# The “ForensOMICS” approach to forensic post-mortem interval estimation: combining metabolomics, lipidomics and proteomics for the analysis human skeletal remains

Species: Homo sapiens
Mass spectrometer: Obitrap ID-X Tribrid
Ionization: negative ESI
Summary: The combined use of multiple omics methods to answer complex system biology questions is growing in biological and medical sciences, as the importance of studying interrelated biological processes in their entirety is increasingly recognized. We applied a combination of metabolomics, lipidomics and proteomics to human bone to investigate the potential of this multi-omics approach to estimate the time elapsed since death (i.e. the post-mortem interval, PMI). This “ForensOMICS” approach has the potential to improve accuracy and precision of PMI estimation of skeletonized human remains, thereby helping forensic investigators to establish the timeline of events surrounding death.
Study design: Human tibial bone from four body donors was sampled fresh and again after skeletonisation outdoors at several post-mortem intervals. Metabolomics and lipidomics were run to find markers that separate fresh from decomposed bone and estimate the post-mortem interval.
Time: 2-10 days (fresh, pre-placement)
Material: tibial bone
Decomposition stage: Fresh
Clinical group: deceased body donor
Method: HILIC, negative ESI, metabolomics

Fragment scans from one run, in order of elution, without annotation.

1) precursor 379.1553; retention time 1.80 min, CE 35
mass/charge	I(rel)
311.1670	999
183.0110	78
174.9550	49
311.2213	38

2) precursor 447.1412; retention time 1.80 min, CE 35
mass/charge	I(rel)
311.1671	999
379.1543	129
174.9550	78
379.2085	31

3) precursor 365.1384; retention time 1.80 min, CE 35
mass/charge	I(rel)
297.1513	999
183.0111	89
297.2419	44

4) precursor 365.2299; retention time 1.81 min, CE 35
mass/charge	I(rel)
297.1513	999
183.0111	71
297.2418	58

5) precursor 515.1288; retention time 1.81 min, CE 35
mass/charge	I(rel)
311.1670	999
379.1545	201
174.9550	94
469.2768	59
112.9849	50
242.9423	33

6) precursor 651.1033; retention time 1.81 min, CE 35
mass/charge	I(rel)
311.1671	999
379.1543	278
112.9849	125
325.1827	123
174.9551	111
447.1416	59
297.1508	49
242.9423	48
248.9588	35
515.1298	35

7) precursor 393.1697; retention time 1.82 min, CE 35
mass/charge	I(rel)
325.1827	999
183.0111	62

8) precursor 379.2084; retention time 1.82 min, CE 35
mass/charge	I(rel)
311.1670	999
183.0112	72
174.9552	45
311.2213	32

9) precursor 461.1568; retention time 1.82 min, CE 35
mass/charge	I(rel)
325.1826	999
393.1699	111
355.1979	32

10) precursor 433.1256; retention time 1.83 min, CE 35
mass/charge	I(rel)
297.1514	999
297.2419	93
365.1390	90
112.9849	54
227.0465	42
365.2283	39

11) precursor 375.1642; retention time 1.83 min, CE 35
mass/charge	I(rel)
102.9562	999
199.1691	954
297.1553	813
307.1568	805
329.0451	776
299.2075	662
282.9937	495
285.1556	348
112.9851	330
359.0100	319

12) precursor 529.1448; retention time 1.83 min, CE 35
mass/charge	I(rel)
325.1827	999
393.1700	201
483.2950	88
100.9329	55
112.9848	49
158.9745	45
451.2737	39
297.1519	33

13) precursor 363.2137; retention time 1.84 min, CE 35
mass/charge	I(rel)
295.2263	999
299.0246	593
225.0064	369
363.2136	300
277.2158	294
317.2083	283
282.9939	203
158.9778	181
195.1379	102
208.9750	99

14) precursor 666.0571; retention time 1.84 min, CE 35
mass/charge	I(rel)
666.0573	999
620.0646	42
184.0393	22
358.9986	20
636.0587	19
249.0541	11
652.0544	11
515.0436	11
221.0595	10
543.0375	10

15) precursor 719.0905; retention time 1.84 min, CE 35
mass/charge	I(rel)
311.1693	999
379.1570	425
112.9857	272
515.1323	111
174.9560	102
325.1844	85
242.9430	64
248.9596	62
297.1547	58
378.9177	55

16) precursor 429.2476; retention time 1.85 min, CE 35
mass/charge	I(rel)
383.2649	999
383.2284	631
351.2023	590
155.0817	328
293.1776	318
293.2104	266
112.9851	235
341.2542	188
385.3087	174
351.1644	172

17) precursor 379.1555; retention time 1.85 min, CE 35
mass/charge	I(rel)
311.1670	999
183.0110	70
174.9550	60

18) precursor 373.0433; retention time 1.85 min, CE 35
mass/charge	I(rel)
327.2023	999
357.0122	557
327.2389	500
327.1657	394
297.1552	345
297.1921	155
127.0507	148
225.0067	147
299.2076	117
295.1400	102

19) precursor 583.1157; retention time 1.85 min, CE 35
mass/charge	I(rel)
311.1672	999
379.1544	372
174.9552	155
112.9849	95
242.9424	83
325.1829	65
297.1526	47
312.1712	37
293.2106	36
311.1880	35

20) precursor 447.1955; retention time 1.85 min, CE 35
mass/charge	I(rel)
311.1670	999
379.1542	114
174.9550	97
242.9421	39
112.9848	37
225.0063	35
379.2088	31

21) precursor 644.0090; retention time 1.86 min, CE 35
mass/charge	I(rel)
644.0088	999
311.1668	286
325.1820	52
311.2200	30
458.9499	28
312.1703	21
178.8914	19
183.0108	18
365.0696	17
423.8668	16

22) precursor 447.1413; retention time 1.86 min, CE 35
mass/charge	I(rel)
311.1671	999
379.1544	149
174.9550	111
242.9421	54
112.9849	32

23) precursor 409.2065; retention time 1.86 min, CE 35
mass/charge	I(rel)
325.1826	999
96.9596	82
183.0114	61
115.9204	52
235.1921	48
79.9134	45
272.0433	44
256.7434	44

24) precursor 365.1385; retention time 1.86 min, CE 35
mass/charge	I(rel)
297.1512	999
297.2417	271
183.0110	81
319.2251	43

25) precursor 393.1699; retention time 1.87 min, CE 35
mass/charge	I(rel)
325.1826	999
183.0110	66

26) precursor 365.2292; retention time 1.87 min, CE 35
mass/charge	I(rel)
297.1512	999
297.2418	321
365.2290	89
183.0108	80
279.2316	34
319.2259	31

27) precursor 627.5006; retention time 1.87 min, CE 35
mass/charge	I(rel)
311.1673	999
295.2264	725
325.1829	383
315.2531	140
327.1767	117
158.9750	116
297.1514	108
312.1714	101
247.8759	95
485.7616	92

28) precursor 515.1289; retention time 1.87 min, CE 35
mass/charge	I(rel)
311.1671	999
174.9551	199
379.1543	196
242.9423	102
112.9849	94
310.9297	43

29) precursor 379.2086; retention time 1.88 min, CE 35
mass/charge	I(rel)
311.1671	999
174.9550	77
183.0110	67
146.9603	35

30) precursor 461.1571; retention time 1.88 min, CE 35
mass/charge	I(rel)
325.1826	999
393.1699	120

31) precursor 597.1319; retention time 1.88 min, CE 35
mass/charge	I(rel)
325.1826	999
393.1700	287
311.1669	116
112.9849	69
326.1863	33

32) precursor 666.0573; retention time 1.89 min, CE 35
mass/charge	I(rel)
666.0571	999
325.1827	47
620.0634	43
326.1861	27
636.0594	23
184.0392	21
358.9985	16
311.1671	13
652.0540	13
543.0399	13

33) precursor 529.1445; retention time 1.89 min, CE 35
mass/charge	I(rel)
325.1827	999
393.1701	227
158.9744	48
100.9328	40
112.9850	30

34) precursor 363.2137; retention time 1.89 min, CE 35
mass/charge	I(rel)
295.2263	999
363.2137	354
299.0245	312
317.2080	284
277.2160	284
225.0064	180
130.9827	99
345.2423	87
195.1381	87
157.0858	79

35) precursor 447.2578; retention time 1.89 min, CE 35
mass/charge	I(rel)
311.1670	999
225.0063	172
174.9550	157
379.1542	126
242.9420	70
112.9847	53
311.2197	37
341.1826	33
146.9603	32

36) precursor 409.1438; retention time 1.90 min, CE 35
mass/charge	I(rel)
325.1827	999
183.0107	76
69.0443	33
285.9099	32
106.9912	31
106.9813	31
215.1420	31
304.8895	30

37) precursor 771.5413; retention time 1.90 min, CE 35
mass/charge	I(rel)
325.1823	999
112.9848	62
339.1987	35
381.7511	35
308.0877	33
124.9591	30

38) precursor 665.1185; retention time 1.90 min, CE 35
mass/charge	I(rel)
325.1827	999
393.1701	325
112.9849	70
339.1988	53
311.1672	44
529.1465	37

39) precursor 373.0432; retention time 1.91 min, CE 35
mass/charge	I(rel)
357.0120	999
327.2015	629
305.2134	507
225.0067	434
327.2412	323
169.0978	209
106.9624	178
166.8930	173

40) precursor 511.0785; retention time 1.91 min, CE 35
mass/charge	I(rel)
225.0064	999
333.0718	633
465.1683	574
326.1861	436
325.1832	308
357.0118	260
223.0275	244
373.0450	230
102.9563	205
100.9330	156

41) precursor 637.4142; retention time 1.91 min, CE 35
mass/charge	I(rel)
325.1827	999
311.1673	261
112.9852	71
339.1986	63
326.1846	62
183.0111	46
305.2146	46
205.2642	38
297.1513	36
510.3970	31

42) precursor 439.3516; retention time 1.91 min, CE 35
mass/charge	I(rel)
325.1821	999
190.9961	665
347.9353	648
412.6606	639
313.1906	636
434.7869	631
140.1716	585
267.7654	554
96.8774	539

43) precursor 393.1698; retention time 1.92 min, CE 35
mass/charge	I(rel)
325.1826	999
183.0110	57

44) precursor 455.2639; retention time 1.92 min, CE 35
mass/charge	I(rel)
325.1825	999
391.2325	906
409.2426	699
455.2664	357
297.2420	272
409.2799	263
112.9849	234
397.1116	193
251.8335	159
320.2904	153

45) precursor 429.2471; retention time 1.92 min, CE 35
mass/charge	I(rel)
293.1778	999
385.3094	969
112.9850	410
293.2113	343
141.9411	276
227.8753	269
237.1559	262
82.1087	258
334.9602	253
265.8450	250

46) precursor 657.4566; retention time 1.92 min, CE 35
mass/charge	I(rel)
325.1828	999
112.9850	39
339.1981	30

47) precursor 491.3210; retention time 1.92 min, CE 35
mass/charge	I(rel)
100.9330	999
445.3528	753
158.9745	585
339.1976	479
445.2940	423
331.2665	389
371.2785	356
107.0034	289
111.0051	268
115.9200	258

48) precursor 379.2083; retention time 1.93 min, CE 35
mass/charge	I(rel)
311.1670	999
174.9550	228
146.9601	58
242.9419	52
293.2099	51
295.2272	48
183.0112	46
311.2214	34

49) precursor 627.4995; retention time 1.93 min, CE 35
mass/charge	I(rel)
295.2262	999
325.1827	462
339.1983	218
311.1672	123
277.2155	96
158.9749	91
326.1868	76
417.0719	69
294.3219	56
416.0331	54

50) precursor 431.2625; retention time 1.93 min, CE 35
mass/charge	I(rel)
363.2136	999
293.2107	986
295.2266	659
112.9848	601
277.2153	261
311.2235	241
108.9867	209
297.1983	205

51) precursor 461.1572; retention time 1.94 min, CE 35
mass/charge	I(rel)
325.1826	999
393.1700	133

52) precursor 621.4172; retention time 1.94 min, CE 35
mass/charge	I(rel)
325.1827	999
112.9850	100
339.1987	81
305.2137	70
326.1891	42
248.9584	42
268.9171	41
587.6076	38
268.9332	37
271.8119	36

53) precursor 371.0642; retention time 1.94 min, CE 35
mass/charge	I(rel)
223.0272	999
149.0087	346
325.1826	317
371.0641	197
339.0010	108
89.0423	106
171.1026	87
72.0836	82
103.0648	81
155.1614	73

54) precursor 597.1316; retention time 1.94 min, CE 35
mass/charge	I(rel)
325.1826	999
393.1700	269
339.1984	109
297.2419	62
112.9849	56

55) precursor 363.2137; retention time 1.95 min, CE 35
mass/charge	I(rel)
297.2420	999
319.2259	229
279.2313	123
301.2145	82
107.0143	45
333.1996	43
283.7536	40
169.9669	39
97.8887	37

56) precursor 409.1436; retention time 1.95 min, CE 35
mass/charge	I(rel)
325.1828	999
341.1956	184
183.0112	75
123.8325	34
241.7251	32

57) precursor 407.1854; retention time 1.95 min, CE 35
mass/charge	I(rel)
339.1981	999
183.0110	48

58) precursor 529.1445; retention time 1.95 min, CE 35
mass/charge	I(rel)
325.1827	999
393.1700	190
100.9329	35
158.9742	31

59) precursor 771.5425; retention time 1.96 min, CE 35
mass/charge	I(rel)
325.1825	999
339.1985	78
721.5106	48
484.7740	47
252.0806	45
473.0042	44
328.0070	39
406.0343	39
164.0633	35
152.0916	33

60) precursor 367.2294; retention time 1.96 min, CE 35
mass/charge	I(rel)
367.2302	999
253.0893	92
239.0734	63
321.2438	54
323.0959	33
315.1579	29
327.2272	25
63.9164	23
295.1592	22
122.0401	20

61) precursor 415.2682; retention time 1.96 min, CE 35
mass/charge	I(rel)
369.2858	999
124.1464	440
369.2591	398
131.8928	375
136.9794	333

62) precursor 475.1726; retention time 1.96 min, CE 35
mass/charge	I(rel)
339.1980	999
407.1855	138

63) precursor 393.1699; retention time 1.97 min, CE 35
mass/charge	I(rel)
325.1825	999
183.0110	51

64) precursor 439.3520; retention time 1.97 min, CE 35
mass/charge	I(rel)
173.4037	999
366.6367	169
202.8541	164
191.4513	151
180.7171	148
125.7931	145
101.4460	140
309.8401	136
80.2280	136
153.5258	135

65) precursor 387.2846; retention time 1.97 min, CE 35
mass/charge	I(rel)
102.0554	999
319.2258	858
263.2384	346
101.1220	339
307.7692	322

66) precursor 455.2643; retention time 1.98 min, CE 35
mass/charge	I(rel)
391.2324	999
409.2432	768
325.1831	383
112.9848	371
455.2672	368
297.2420	202
176.9154	140
102.0304	137
107.0241	123
124.8334	112

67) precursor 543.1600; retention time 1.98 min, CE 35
mass/charge	I(rel)
339.1982	999
407.1854	168
339.1742	36

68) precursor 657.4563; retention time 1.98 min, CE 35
mass/charge	I(rel)
325.1826	999
339.1982	247
183.0110	67
297.2414	63
112.9850	59
171.1399	36
563.4453	33
411.2449	31
159.8751	31
340.2021	31

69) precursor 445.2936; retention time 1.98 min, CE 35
mass/charge	I(rel)
112.9850	999
445.2949	509
401.3043	407
325.1833	254
68.9953	216
125.0607	133
82.8883	120
199.1122	118
405.7583	116
107.0028	110

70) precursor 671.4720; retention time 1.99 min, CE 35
mass/charge	I(rel)
339.1982	999
183.0112	41

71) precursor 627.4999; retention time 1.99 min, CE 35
mass/charge	I(rel)
295.2263	999
339.1982	452
407.1852	101
325.1824	66
485.8282	45
305.2151	38
472.0851	34
570.6599	34
387.1836	33
497.6757	33

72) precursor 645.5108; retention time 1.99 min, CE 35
mass/charge	I(rel)
339.1982	999
295.2267	833
325.1828	772
305.2141	413
243.2045	181
248.2654	169
551.6703	167
365.9709	163
97.8534	162
486.6960	159

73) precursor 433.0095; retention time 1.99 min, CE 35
mass/charge	I(rel)
297.2419	999
365.2292	819
112.9849	523
295.2265	130
106.9912	108
226.0112	101
140.1874	97
152.8842	88

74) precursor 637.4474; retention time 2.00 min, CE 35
mass/charge	I(rel)
339.1982	999
305.2141	525
325.1831	115
112.9850	113
340.2001	78
341.1950	73
297.2425	66
107.0070	46
79.9568	46
183.0106	40

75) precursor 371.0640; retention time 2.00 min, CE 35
mass/charge	I(rel)
305.2141	999
357.0122	343
225.0064	183
79.9568	123
264.1117	100
78.9207	88
311.3125	88
125.0985	87
76.8755	86

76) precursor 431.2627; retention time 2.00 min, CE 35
mass/charge	I(rel)
293.2106	999
295.2258	493
363.2128	314
112.9848	212
158.9781	144
302.0597	127
139.0766	123
197.9093	119
102.0005	118
171.9393	115

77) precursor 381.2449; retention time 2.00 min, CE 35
mass/charge	I(rel)
381.2498	999
297.2419	997
96.9595	894
295.2259	870
317.2085	489
183.1014	329
253.0887	295
335.2173	229
271.3018	221
267.1049	206

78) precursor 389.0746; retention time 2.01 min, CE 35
mass/charge	I(rel)
223.0270	999
149.0085	925
165.0399	866
297.0452	583
305.2140	477
299.0257	352
359.8510	321
376.1646	299
222.9557	282
124.8357	281

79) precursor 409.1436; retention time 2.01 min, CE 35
mass/charge	I(rel)
341.1954	999
325.1826	401
75.1032	109
224.1654	102
152.9856	100
112.0641	99
106.9836	98
236.2409	97
301.9922	97

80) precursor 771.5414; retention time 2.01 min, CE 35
mass/charge	I(rel)
325.1826	999
339.1981	791
305.2135	245
484.3689	183
295.2266	175
244.8179	173
182.0446	166
117.9002	133
123.9268	124
92.9539	91

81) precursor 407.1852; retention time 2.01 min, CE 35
mass/charge	I(rel)
339.1981	999
183.0110	45

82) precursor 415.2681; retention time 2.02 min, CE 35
mass/charge	I(rel)
147.3114	999
173.4110	828
173.4012	820
147.3208	395
147.3018	378
147.3298	368
147.2933	295
93.3040	227
147.7081	217
113.5081	214

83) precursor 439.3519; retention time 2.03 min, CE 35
mass/charge	I(rel)
349.8181	999
114.0241	982
392.2404	979
73.0507	939
192.9662	875
196.2059	871
77.9462	840
73.0536	799
197.8645	793

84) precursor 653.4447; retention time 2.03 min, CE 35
mass/charge	I(rel)
339.1982	999
112.9849	139
340.2014	116
295.2258	108
321.2411	100
299.9373	97
176.2132	92
297.2420	91
154.9187	89
307.9484	87

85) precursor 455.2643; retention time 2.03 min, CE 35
mass/charge	I(rel)
391.2323	999
409.2427	739
455.2660	288
319.2297	243
112.9851	122
407.7492	120
297.2416	120
308.9719	111
353.3998	106
409.2701	99

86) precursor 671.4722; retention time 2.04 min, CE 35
mass/charge	I(rel)
339.1981	999
295.2261	58
297.2420	46
183.0109	39
339.1743	33

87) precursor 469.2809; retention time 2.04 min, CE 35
mass/charge	I(rel)
469.2820	999
339.1985	380
333.0717	317
423.1218	261
112.9848	259
225.1848	225
125.0966	182
187.0960	91
96.9596	86
315.0598	83

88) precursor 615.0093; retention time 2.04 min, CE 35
mass/charge	I(rel)
104.9987	999

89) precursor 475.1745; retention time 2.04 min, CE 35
mass/charge	I(rel)
339.1979	999
407.1853	133
339.1744	35
186.9290	32

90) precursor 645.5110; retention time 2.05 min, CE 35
mass/charge	I(rel)
295.2263	999
339.1988	872
271.2267	396
507.7793	393
453.2403	379
98.9680	366
202.7771	359
197.0916	335
198.9869	320

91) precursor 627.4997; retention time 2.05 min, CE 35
mass/charge	I(rel)
295.2264	999
339.1986	101
407.1870	38

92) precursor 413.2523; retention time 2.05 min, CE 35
mass/charge	I(rel)
112.9851	999
305.8248	788
296.2470	763
67.9173	742
93.9120	729
204.1013	723
83.9766	630
236.0192	619

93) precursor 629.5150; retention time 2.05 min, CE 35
mass/charge	I(rel)
297.2421	999
295.2261	99
339.1995	47
296.2300	44
279.2325	43

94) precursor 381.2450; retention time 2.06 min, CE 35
mass/charge	I(rel)
381.2457	999
96.9594	134
253.0889	103
267.1042	84
295.2256	79
297.2424	59
239.0742	47
350.1739	30
302.6873	27

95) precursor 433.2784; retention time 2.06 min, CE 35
mass/charge	I(rel)
365.2291	999
297.2419	834
295.2265	762
112.9849	421
331.9616	126
252.1183	118
163.8839	112
225.1010	110
220.0640	105

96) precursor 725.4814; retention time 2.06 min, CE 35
mass/charge	I(rel)
725.4850	999
125.0975	301
339.1992	252
255.2327	219
295.2280	211
293.2128	196
171.1026	152
547.8245	145
187.0981	143
402.4140	141

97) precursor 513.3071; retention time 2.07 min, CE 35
mass/charge	I(rel)
513.3082	999
246.2043	86
333.0465	80
106.9327	77
356.8617	72
279.3254	71
328.7737	70
474.0006	67
127.1118	67
120.0107	66

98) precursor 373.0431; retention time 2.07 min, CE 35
mass/charge	I(rel)
305.2140	999
357.0123	245
346.1368	164
201.0629	161
86.0370	152
81.9331	148
169.1060	147

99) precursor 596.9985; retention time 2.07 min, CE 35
mass/charge	I(rel)
297.2419	999
104.9987	400
298.2452	349
295.2266	189
339.1981	126
157.0378	105
226.9787	103
156.8108	102
99.1387	101
246.8248	101

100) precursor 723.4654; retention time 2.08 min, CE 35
mass/charge	I(rel)
723.4731	999
319.2313	360
255.2326	188
125.0972	178
346.7786	134
150.8596	129
146.0498	125
